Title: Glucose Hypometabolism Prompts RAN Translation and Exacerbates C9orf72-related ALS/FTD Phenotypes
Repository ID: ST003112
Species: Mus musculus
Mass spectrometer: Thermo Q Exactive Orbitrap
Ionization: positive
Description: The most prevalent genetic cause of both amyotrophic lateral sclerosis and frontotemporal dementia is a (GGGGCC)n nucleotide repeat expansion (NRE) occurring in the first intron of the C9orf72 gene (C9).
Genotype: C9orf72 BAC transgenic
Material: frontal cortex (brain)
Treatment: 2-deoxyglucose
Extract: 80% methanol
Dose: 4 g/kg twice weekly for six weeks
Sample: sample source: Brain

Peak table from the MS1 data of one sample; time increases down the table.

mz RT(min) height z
170.081 11.70 4.0e4 -
275.051 11.72 4.6e5 -
249.062 11.72 3.8e5 1
155.053 11.72 1.4e5 -
262.091 11.72 8.7e4 -
846.305 11.72 8.6e4 -
235.079 11.72 7.1e4 -
337.123 11.72 6.6e4 -
142.086 11.72 6.1e4 -
323.108 11.72 6.0e4 -
199.043 11.72 5.6e4 -
289.078 11.72 5.4e4 -
334.159 11.72 5.4e4 -
261.193 11.72 5.1e4 -
241.984 11.72 4.9e4 -
149.080 11.72 4.8e4 -
137.065 11.72 4.8e4 -
243.026 11.72 4.7e4 -
188.055 11.72 4.5e4 -
227.085 11.72 4.3e4 -
172.096 11.72 4.0e4 -
271.032 11.72 3.6e4 -
147.070 11.72 3.3e4 -
228.026 11.74 2.2e5 -
250.050 11.74 1.9e5 -
249.107 11.74 1.4e5 -
416.070 11.74 1.0e5 -
327.007 11.74 9.7e4 -
247.139 11.74 7.8e4 -
206.077 11.74 7.8e4 -
142.049 11.74 5.8e4 -
155.117 11.74 5.6e4 -
295.149 11.74 5.0e4 -
233.914 11.74 5.0e4 -
319.160 11.74 4.8e4 -
128.081 11.74 4.6e4 -
182.031 11.74 4.4e4 -
108.068 11.74 3.4e4 -
190.082 11.74 3.2e4 -
142.020 11.76 1.6e5 -
343.011 11.76 1.4e5 -
258.144 11.76 6.9e4 -
285.068 11.76 5.5e4 -
142.018 11.76 4.3e4 -
187.107 11.76 3.6e4 -
113.090 11.76 3.5e4 -
223.057 11.76 3.0e4 -
153.102 11.76 3.0e4 -
377.176 11.78 3.2e5 1
172.060 11.78 2.7e5 -
305.026 11.78 2.5e5 -
446.045 11.78 9.7e4 -
449.108 11.78 7.6e4 -
325.091 11.78 4.9e4 -
297.980 11.78 3.9e4 -
423.139 11.78 3.7e4 -
76.075 11.78 3.0e4 -
424.063 11.80 4.5e5 -
205.034 11.80 2.9e5 -
565.082 11.80 1.1e5 -
183.052 11.80 9.4e4 -
466.019 11.80 7.9e4 -
263.086 11.80 7.7e4 -
331.088 11.80 5.6e4 -
315.157 11.80 5.5e4 -
133.076 11.80 3.5e4 -
230.139 11.80 3.5e4 -
159.076 11.80 3.3e4 -
236.072 11.80 3.3e4 -
271.103 11.82 4.7e5 1
353.113 11.82 2.3e5 1
290.145 11.82 2.1e5 -
559.156 11.82 1.3e5 -
143.023 11.82 8.5e4 -
285.107 11.82 8.0e4 -
402.104 11.82 6.1e4 -
179.981 11.82 5.0e4 -
706.100 11.82 4.9e4 -
304.160 11.84 1.7e5 -
335.134 11.84 7.5e4 -
185.990 11.84 5.0e4 -
227.060 11.84 4.6e4 -
654.081 11.84 4.3e4 -
262.025 11.84 3.0e4 -
268.102 11.86 3.4e5 -
226.118 11.86 1.4e5 -
142.031 11.86 1.2e5 -
177.086 11.86 7.0e4 -
94.052 11.86 4.7e4 -
270.147 11.86 4.5e4 -
281.020 11.86 3.2e4 -
180.101 11.86 3.1e4 -
252.072 11.88 3.2e5 1
302.062 11.88 2.8e5 -
260.052 11.88 1.8e5 -
513.063 11.88 1.2e5 -
455.057 11.88 8.6e4 -
298.150 11.88 5.5e4 -
562.092 11.88 5.3e4 -
443.081 11.88 4.4e4 -
477.040 11.88 3.4e4 -
202.107 11.88 3.4e4 -
216.160 11.88 3.4e4 -
138.066 11.88 3.2e4 -
280.101 11.90 4.2e5 -
176.066 11.90 2.7e5 -
372.044 11.90 2.1e5 -
470.142 11.90 1.8e5 1
292.101 11.90 1.7e5 -
274.067 11.90 1.3e5 -
394.026 11.90 1.1e5 -
336.021 11.90 8.9e4 -
282.117 11.90 8.5e4 -
229.154 11.90 3.6e4 -
314.039 11.92 4.0e5 1
102.091 11.92 2.5e5 -
214.047 11.92 2.2e5 -
284.052 11.92 1.4e5 -
134.092 11.92 9.5e4 -
115.039 11.92 6.9e4 -
150.075 11.92 6.1e4 -
364.062 11.92 3.1e4 -
190.047 11.94 4.2e5 -
98.984 11.94 3.8e5 -
116.010 11.94 2.9e5 -
248.052 11.94 2.7e5 -
166.086 11.94 2.3e5 -
202.070 11.94 2.1e5 -
234.155 11.94 1.8e5 -
133.049 11.94 6.3e4 -
320.073 11.94 5.3e4 -
174.076 11.94 4.3e4 -
544.057 11.94 4.2e4 -
132.081 11.94 3.3e4 -
236.031 11.94 3.2e4 -
162.123 11.96 2.8e5 1
345.033 11.96 1.3e5 -
190.107 11.96 1.2e5 -
261.119 11.96 1.1e5 -
425.020 11.96 5.1e4 -
188.127 11.96 3.4e4 -
306.057 11.98 7.3e4 -
440.131 11.98 3.2e4 -
367.015 11.98 3.1e4 -
242.076 12.00 3.7e5 1
386.059 12.00 2.7e5 1
292.113 12.00 1.6e5 -
296.097 12.00 8.6e4 -
399.044 12.00 6.7e4 -
160.096 12.00 6.6e4 -
238.091 12.00 5.4e4 -
346.124 12.00 5.3e4 -
392.093 12.00 5.0e4 -
140.994 12.00 5.0e4 -
383.216 12.00 4.7e4 -
230.101 12.00 4.5e4 -
527.077 12.00 3.8e4 -
324.044 12.00 3.4e4 -
497.041 12.00 3.2e4 -
227.031 12.02 3.1e5 -
253.007 12.02 2.7e5 -
245.041 12.02 2.1e5 -
244.057 12.02 1.7e5 -
232.036 12.02 1.6e5 -
304.124 12.02 1.5e5 -
239.138 12.02 1.4e5 -
250.046 12.02 1.3e5 -
255.063 12.02 1.1e5 -
226.047 12.02 8.6e4 -
378.078 12.02 6.2e4 -
256.164 12.02 3.8e4 -
150.058 12.02 3.4e4 -
208.036 12.02 3.3e4 -
177.032 12.02 3.1e4 -
251.069 12.02 3.1e4 -
262.068 12.04 3.5e5 1
317.073 12.04 1.9e5 -
176.046 12.04 1.8e5 -
157.060 12.04 1.8e5 -
250.997 12.04 1.6e5 -
111.044 12.04 1.6e5 -
122.027 12.04 1.3e5 -
250.091 12.04 1.2e5 -
272.979 12.04 9.8e4 -
177.052 12.04 9.4e4 -
176.961 12.04 7.4e4 -
179.063 12.04 7.0e4 -
370.049 12.04 5.9e4 -
408.041 12.04 4.5e4 -
374.005 12.04 4.2e4 -
217.987 12.04 4.1e4 -
330.984 12.04 4.1e4 -
323.107 12.04 4.0e4 -
392.286 12.04 3.5e4 -
220.003 12.06 3.7e5 -
175.071 12.06 2.0e5 -
560.077 12.06 1.7e5 1
217.081 12.06 1.3e5 -
193.081 12.06 8.1e4 -
282.997 12.06 6.8e4 -
